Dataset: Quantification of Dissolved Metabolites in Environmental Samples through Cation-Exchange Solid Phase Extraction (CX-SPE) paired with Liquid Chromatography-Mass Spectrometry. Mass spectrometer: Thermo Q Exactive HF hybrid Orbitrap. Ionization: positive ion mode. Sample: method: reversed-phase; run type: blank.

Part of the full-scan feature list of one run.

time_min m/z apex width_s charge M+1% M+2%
0.77 120.024 1.1e8 8 1 2 5
0.77 130.008 5.5e7 9 1 3 4
0.77 148.019 3.3e7 9 1 3 14
0.77 102.013 2.8e7 6 1 2 2
0.77 182.015 4.9e6 4 1 13 -
0.77 102.034 3.9e6 8 - - -
0.77 198.001 2.6e6 5 - - -
0.77 144.024 2.1e6 3 - - -
0.77 154.990 1.9e6 8 - - -
0.77 161.050 1.7e6 5 - - -
0.77 149.953 1.4e6 7 - - -
0.77 320.074 1.0e6 11 1 19 -
0.77 127.073 9.4e5 4 - - -
0.77 162.034 8.7e5 4 - - -
0.77 167.963 8.5e5 8 - - -
0.77 151.950 8.2e5 6 1 14 71
0.77 138.034 7.5e5 3 - - -
0.77 207.044 6.1e5 5 - - -
0.77 152.997 5.8e5 3 - - -
0.77 190.029 5.6e5 4 - - -
0.77 348.069 5.3e5 21 - - -
0.77 274.050 4.7e5 3 - - -
0.77 205.029 4.4e5 6 - - -
0.77 251.034 4.1e5 3 - - -
0.77 144.982 4.1e5 6 - - -
0.78 172.019 3.8e6 5 1 5 -
0.78 315.095 3.2e6 5 1 14 15
0.78 110.020 1.8e6 8 - - -
0.78 192.976 1.8e6 5 - - -
0.78 328.946 1.8e6 4 - - -
0.78 139.018 1.3e6 8 - - -
0.78 147.034 8.9e5 4 - - -
0.78 231.971 8.5e5 10 - - -
0.78 144.037 8.1e5 5 - - -
0.78 356.941 8.0e5 6 - - -
0.78 196.998 7.7e5 3 - - -
0.78 151.035 7.6e5 81 1 14 11
0.78 111.021 6.5e5 4 - - -
0.78 111.040 6.0e5 8 - - -
0.78 177.034 5.1e5 8 - - -
0.78 236.977 4.9e5 2 - - -
0.78 292.079 4.9e5 5 - - -
0.78 302.064 4.3e5 5 - - -
0.78 165.034 4.2e5 3 - - -
0.78 222.961 1.2e7 8 1 4 2
0.78 118.123 3.2e6 4 1 5 -
0.78 263.988 1.4e6 6 - - -
0.78 235.993 1.3e6 5 - - -
0.78 193.029 1.0e6 4 - - -
0.78 300.951 8.9e5 3 - - -
0.78 208.506 5.4e5 4 - - -
0.78 102.536 4.3e5 7 - - -
0.78 240.972 4.1e5 6 - - -
0.79 194.966 2.1e7 6 1 2 2
0.79 166.971 9.3e5 4 - - -
0.79 343.605 2.5e6 2 - - -
0.79 331.598 1.3e6 2 - - -
0.79 316.950 8.3e5 3 - - -
0.79 329.930 7.0e5 3 - - -
0.79 384.937 6.5e5 2 - - -
0.79 325.595 6.0e5 2 - - -
0.79 171.993 5.1e5 6 - - -
0.79 345.274 4.7e5 2 - - -
0.79 305.442 4.0e5 3 - - -
0.80 355.613 6.6e6 3 - - -
0.80 349.609 6.1e6 3 - - -
0.80 337.602 2.0e6 2 - - -
0.80 369.288 1.9e6 3 - - -
0.80 335.933 1.6e6 3 - - -
0.80 323.926 8.0e5 2 - - -
0.80 355.947 7.3e5 3 3 76 -
0.80 296.437 6.1e5 3 - - -
0.80 524.399 4.2e5 8 - - -
0.80 394.269 4.0e5 2 - - -
0.80 544.410 9.6e6 5 1 9 -
0.80 523.897 7.2e6 7 1 8 -
0.80 361.616 2.1e6 3 - - -
0.80 532.902 5.7e5 6 - - -
0.80 349.944 5.6e5 3 3 93 -
0.81 514.892 2.6e6 6 - - -
0.81 158.961 1.3e6 95 - - -
0.81 375.292 9.9e5 3 - - -
0.81 544.912 9.3e5 4 2 90 -
0.81 341.937 8.6e5 2 - - -
0.81 334.961 5.1e5 4 - - -
0.81 567.884 4.5e5 3 - - -
0.82 250.956 3.3e6 40 - - -
0.82 199.988 4.9e5 7 - - -
0.82 202.029 4.3e5 5 - - -
0.83 174.034 5.0e5 8 - - -
0.85 186.956 4.3e5 106 - - -
0.86 116.107 1.1e6 5 1 8 -
0.86 353.056 2.7e6 6 1 13 -
0.87 141.074 1.3e7 2 1 7 2
0.87 142.080 3.9e6 2 1 8 -
0.90 97.008 4.5e6 15 - - -
0.90 133.099 3.8e6 2 1 6 -
0.90 125.003 2.5e6 17 - - -
0.90 134.987 1.7e6 3 - - -
0.90 141.959 8.0e5 47 - - -
0.90 159.969 6.7e5 40 - - -
0.90 125.079 6.2e5 1 - - -
0.90 219.047 4.8e5 5 - - -
0.90 153.074 3.0e7 2 1 6 -
0.90 171.084 2.9e7 2 1 6 -
0.90 154.077 2.6e6 2 - - -
0.90 172.088 2.5e6 2 - - -
0.90 106.992 2.4e6 19 - - -
0.90 102.971 8.4e5 13 - - -
0.90 195.027 8.1e5 2 - - -
0.90 142.123 4.1e5 2 - - -
0.91 102.128 1.6e6 1 - - -
0.91 96.045 9.3e5 2 - - -
0.91 124.040 6.0e5 2 - - -
0.91 158.154 4.7e5 2 - - -
0.91 224.128 1.0e8 2 1 13 1
0.91 204.027 8.7e5 2 - - -
0.91 144.138 6.2e5 2 - - -
0.91 91.055 4.9e5 2 - - -
0.92 117.041 3.4e7 1 1 3 -
0.92 116.035 1.9e7 2 - - -
0.92 94.066 1.3e7 3 1 6 -
0.92 217.041 2.7e6 2 - - -
0.92 223.026 2.2e6 2 - - -
0.92 205.015 1.5e6 2 - - -
0.92 195.031 1.3e6 1 - - -
0.92 233.010 1.3e6 2 - - -
0.92 202.180 1.3e6 2 1 12 -
0.92 292.048 1.1e6 1 - - -
0.92 136.062 1.1e6 2 - - -
0.92 293.054 9.2e5 1 - - -
0.92 204.009 8.5e5 2 - - -
0.92 220.043 8.4e5 2 - - -
0.92 128.030 8.0e5 2 - - -
0.92 194.025 7.4e5 2 - - -
0.92 232.004 6.5e5 2 - - -
0.92 292.990 6.1e5 1 - - -
0.92 110.060 5.6e5 2 - - -
0.92 139.538 5.3e5 2 - - -
0.92 127.527 5.2e5 2 - - -
0.92 320.985 5.1e5 2 - - -
0.92 214.025 5.0e5 2 - - -
0.92 246.042 4.8e5 2 - - -
0.92 242.020 4.8e5 2 - - -
0.92 99.018 4.5e5 2 - - -
0.92 291.983 4.1e5 2 - - -
0.92 222.113 1.9e7 2 1 12 -
0.92 178.123 8.5e5 3 1 12 -
0.92 309.057 6.9e5 1 - - -
0.92 308.050 4.0e5 1 - - -
0.93 108.081 9.3e6 2 1 8 -
0.93 183.038 1.0e6 2 - - -
0.93 210.027 1.0e6 2 - - -
0.93 193.023 7.5e5 2 - - -
0.93 287.079 6.3e5 2 - - -
0.93 173.079 7.7e6 2 1 7 -
0.93 151.097 6.7e6 2 1 5 -
0.93 155.054 5.0e6 2 1 4 -
0.93 211.033 3.6e6 2 1 5 5
0.93 196.154 3.5e6 2 1 8 -
0.93 252.060 2.5e6 2 1 9 -
0.93 234.049 2.1e6 2 1 7 -
0.93 168.123 1.9e6 2 - - -
0.93 202.033 1.1e6 2 - - -
0.93 235.049 9.8e5 2 - - -
0.93 305.090 6.6e5 2 - - -
0.93 185.034 6.4e5 2 - - -
0.93 193.065 6.0e5 2 - - -
0.93 299.007 5.9e5 2 - - -
0.93 229.044 5.6e5 2 - - -
0.93 122.033 5.2e5 2 - - -
0.93 221.060 5.0e5 2 - - -
0.93 179.017 4.3e5 2 - - -
0.93 207.008 4.2e5 2 - - -
0.93 327.002 4.0e5 2 - - -
0.94 152.998 6.8e5 57 - - -
0.94 343.606 4.5e5 10 - - -
0.97 123.044 6.7e5 78 - - -
0.97 128.107 4.6e5 2 - - -
0.98 113.964 2.8e6 187 - - -
0.98 143.997 3.8e6 179 1 3 -
0.98 182.985 1.1e6 293 1 8 -
0.98 210.059 7.6e5 195 - - -
0.98 128.020 4.0e5 42 - - -
0.99 125.987 6.9e6 214 - - -
0.99 156.139 1.4e6 2 1 10 -
0.99 116.002 4.7e5 309 - - -
1.02 209.043 2.7e6 3 1 4 -
1.02 100.113 1.8e6 4 1 5 -
1.02 90.526 1.4e6 319 - - -
1.02 98.513 1.0e6 207 - - -
1.02 121.040 4.1e5 2 - - -
1.02 219.048 4.1e5 6 - - -
1.04 273.089 6.9e5 2 1 11 -
1.06 205.029 1.4e6 2 1 9 -
1.06 131.974 7.7e5 177 - - -
1.06 177.034 6.9e5 2 - - -
1.06 228.045 4.8e5 2 - - -
1.06 361.616 4.4e5 10 - - -
1.06 246.056 4.2e5 2 - - -
1.06 99.045 3.9e5 3 - - -
1.07 195.123 1.6e7 2 1 8 1
1.07 217.105 1.2e7 3 1 9 1
1.07 240.181 6.6e6 2 1 11 1
1.07 212.150 1.4e6 2 1 6 -
1.07 219.081 4.4e5 2 - - -
1.08 335.019 8.6e5 2 1 9 -
1.08 233.039 5.4e5 2 - - -
1.08 131.076 5.7e7 2 1 5 -
1.08 232.081 7.2e6 2 1 7 15
1.08 237.060 3.1e6 2 1 6 9
1.08 146.555 2.1e6 2 - - -
1.08 135.047 1.9e6 2 - - -
1.08 247.045 1.8e6 2 1 6 -
1.08 321.123 1.7e6 2 1 10 13
1.08 219.050 1.6e6 2 1 7 8
1.08 209.065 1.5e6 2 1 5 13
1.08 256.055 1.1e6 2 1 9 -
1.08 307.024 9.9e5 2 - - -
1.08 260.076 9.0e5 2 1 12 24
1.08 130.069 7.0e5 2 - - -
1.08 123.539 6.2e5 2 - - -
1.08 228.060 6.1e5 2 - - -
1.08 191.076 5.0e5 2 - - -
1.08 126.042 4.7e5 2 - - -
1.08 113.065 4.4e5 2 - - -
1.08 179.568 4.1e5 2 - - -
1.09 231.084 1.3e6 2 - - -
1.09 209.102 1.1e6 2 - - -
1.09 254.160 7.6e5 2 1 12 -
1.11 127.125 4.5e5 3 - - -
1.12 174.137 4.4e6 3 1 9 -
1.12 128.131 2.3e6 3 1 8 -
1.12 173.130 5.1e5 3 - - -
1.16 122.097 1.9e6 3 1 9 -
1.16 171.063 9.2e5 2 - - -
1.21 101.060 4.2e5 4 - - -
1.22 135.102 5.4e5 3 - - -
1.26 219.048 4.0e5 26 - - -
1.29 194.118 2.3e7 3 1 11 -
1.29 135.044 4.3e5 3 - - -
1.30 138.128 2.5e6 3 1 10 -
1.30 183.099 4.8e5 3 - - -
1.30 143.107 1.0e6 3 1 10 -
1.32 239.149 1.3e7 2 1 11 1
1.32 284.207 5.7e6 3 1 12 -
1.32 256.176 4.4e6 2 1 10 -
1.32 261.131 6.7e6 3 1 10 1
1.33 100.076 4.6e6 3 1 4 -
1.34 178.123 2.5e6 4 1 11 -
1.34 253.128 1.4e6 3 1 10 -
1.34 270.155 1.3e6 3 1 11 -
1.34 298.186 1.0e6 3 1 13 -
1.35 275.110 9.1e5 3 1 11 -
1.36 201.034 4.5e5 3 - - -
1.37 222.113 4.5e5 3 - - -
1.37 208.133 1.1e6 3 - - -
1.46 130.065 9.6e5 3 1 9 -
1.47 210.134 6.0e5 3 1 10 -
1.48 215.090 2.3e6 3 - - -
1.48 238.165 7.3e5 3 1 11 -
1.48 193.107 7.1e5 3 1 10 -
1.49 130.159 2.6e7 3 1 0 -
1.49 131.163 2.3e6 3 1 3 -
1.57 141.091 4.1e5 3 - - -
1.58 113.097 5.4e5 3 1 10 -
1.63 114.092 6.5e6 3 1 6 -
1.63 300.202 5.4e6 3 1 12 1
1.63 283.175 3.1e6 3 1 12 1
1.64 305.157 3.3e6 3 1 12 -
1.64 328.233 1.8e6 3 1 14 -
1.68 314.181 1.7e6 3 1 13 -
1.68 297.155 5.4e5 3 1 15 -
1.68 342.213 4.7e5 3 1 17 -
1.68 319.137 4.1e5 3 1 15 -
1.68 136.112 8.9e5 4 1 9 -
1.70 192.138 7.7e5 3 - - -
1.71 102.092 1.6e6 4 1 5 -
1.75 156.139 1.9e6 3 1 8 -
1.76 193.144 4.5e5 6 1 11 -
1.76 238.202 4.1e5 5 1 14 -
1.77 215.126 1.2e6 6 1 9 -
1.79 130.159 6.7e6 3 1 8 -
1.82 111.081 5.1e5 3 1 7 -
1.83 129.091 6.8e5 3 1 9 -
1.85 97.065 4.3e5 5 - - -
1.92 254.160 6.8e5 3 1 13 -
1.92 282.192 5.2e5 3 1 13 -
1.92 157.086 4.5e5 3 1 11 -
1.93 259.116 1.4e6 3 1 11 -
1.93 237.134 7.0e5 3 1 12 -
1.98 123.044 4.1e5 159 - - -
2.01 151.091 6.7e5 1 - - -
2.03 169.102 2.6e6 3 1 15 -
2.03 151.092 2.3e6 2 1 15 -
2.04 150.085 8.3e5 3 - - -
2.04 168.096 8.0e5 3 - - -
2.04 257.076 4.4e5 3 - - -
2.10 327.202 8.6e5 4 1 16 -
2.11 344.228 3.6e6 4 1 14 2
2.11 372.260 6.3e5 3 1 15 -
2.12 349.184 1.6e6 4 1 14 -
2.17 358.208 1.1e6 3 1 16 -
2.51 109.102 6.2e5 5 1 9 -
2.80 388.255 1.5e6 5 1 18 2
2.80 393.210 7.3e5 5 1 15 -
2.89 402.234 5.3e5 4 1 18 -
2.91 228.069 7.4e5 295 - - -
2.96 163.133 8.5e5 4 1 9 -
3.04 196.091 6.8e5 4 1 10 -
3.04 150.085 5.9e5 4 - - -
3.32 214.090 1.1e8 20 1 10 5
3.32 176.554 1.9e6 5 2 14 -
3.32 259.148 1.6e6 14 1 13 5
3.32 330.059 1.4e6 8 - - -
3.32 231.117 1.3e6 9 1 11 -
3.32 236.072 7.6e5 9 - - -
3.32 339.069 4.9e5 18 1 17 -
3.32 136.103 4.1e5 4 1 11 -
3.32 317.092 3.9e5 15 1 16 24
3.32 95.050 6.9e6 173 1 6 -
3.32 158.027 5.0e6 23 1 6 5
3.32 141.001 3.2e6 20 1 6 -
3.32 188.564 4.4e5 5 - - -
3.32 167.549 4.1e5 3 2 17 -
3.35 135.097 2.6e6 4 1 10 -
3.54 273.168 1.1e6 8 - - -
3.55 251.186 7.0e5 9 1 15 -
3.58 234.034 5.0e5 4 1 17 -
3.63 432.281 8.4e5 4 1 21 -
3.65 113.060 9.8e5 3 1 5 -
3.65 264.181 5.6e5 3 1 12 -
3.65 241.105 1.1e6 4 1 12 -
3.72 217.107 4.2e6 3 1 9 1
3.72 262.165 1.4e6 3 1 11 -
3.72 239.089 1.3e6 3 1 10 -
3.72 234.134 9.8e5 3 1 11 -
3.72 173.081 7.7e5 3 1 11 -
3.81 169.086 4.3e5 4 1 10 -
4.00 118.087 9.7e5 960 - - -
4.03 183.102 4.4e5 4 1 11 -
4.23 383.154 2.8e6 3 1 13 3
4.31 144.982 4.0e5 4 - - -
4.49 151.035 6.0e5 228 - - -
4.51 111.021 4.2e5 18 - - -
4.77 188.564 4.0e5 8 - - -
4.79 91.055 2.0e6 3 1 9 -
4.79 198.128 2.5e7 3 1 16 1
4.79 181.101 4.3e5 3 1 18 -
4.90 134.090 3.7e6 3 1 9 6
4.90 151.055 2.6e6 3 2 15 -
4.90 171.568 1.8e6 3 2 11 -
4.90 333.119 1.3e6 3 1 12 -
4.91 181.102 1.5e7 3 1 19 1
4.91 135.097 2.4e6 3 1 12 -
4.91 292.092 2.3e6 3 1 12 -
4.91 133.084 1.8e6 4 1 11 18
4.91 182.106 1.7e6 3 1 6 -
4.91 310.103 7.7e5 4 1 10 -
4.91 151.092 5.5e5 4 1 11 -
4.91 265.055 5.1e5 3 1 14 8
4.91 306.081 4.5e5 3 - - -
4.91 291.086 4.0e5 3 - - -
4.91 180.096 1.5e6 3 - - -
5.04 309.228 5.9e5 6 1 17 -
5.06 331.210 5.9e5 8 1 17 -
5.15 104.031 4.9e5 60 - - -
5.16 209.202 1.3e6 22 1 14 -
5.16 188.564 4.0e5 17 - - -
5.32 150.085 2.5e6 3 1 8 -
5.32 149.060 9.3e5 3 1 9 -
5.33 233.079 5.6e5 3 1 10 -
5.33 111.021 3.9e5 17 - - -
5.39 151.092 1.4e6 3 1 9 -
5.45 188.564 4.1e5 14 - - -
5.55 111.021 4.7e5 5 - - -
5.56 235.993 5.7e5 227 - - -
5.61 111.021 4.1e5 5 - - -
5.69 188.564 3.9e5 4 - - -
5.73 188.564 4.3e5 2 - - -
5.74 200.147 4.1e5 34 - - -
5.76 188.564 4.2e5 5 - - -
5.78 199.988 4.2e5 23 - - -
5.82 171.138 8.3e5 3 1 10 -
5.85 199.133 5.0e5 3 1 13 -
5.85 244.191 5.2e5 3 1 15 -
5.85 181.122 4.8e5 4 1 14 -
5.94 151.035 6.2e5 77 - - -
5.94 200.147 4.0e5 5 - - -
5.95 111.021 4.0e5 2 - - -
6.14 188.564 5.1e5 11 - - -
6.17 268.170 1.2e6 3 1 18 -
6.18 144.138 4.0e5 4 1 9 -
6.30 188.564 4.2e5 2 - - -
6.32 200.147 4.4e5 47 - - -
6.48 188.564 4.1e5 6 - - -
6.60 146.039 4.0e5 483 - - -
6.70 95.050 1.2e6 54 - - -
6.70 188.564 7.1e5 7 - - -
6.73 209.201 7.1e5 66 1 14 -
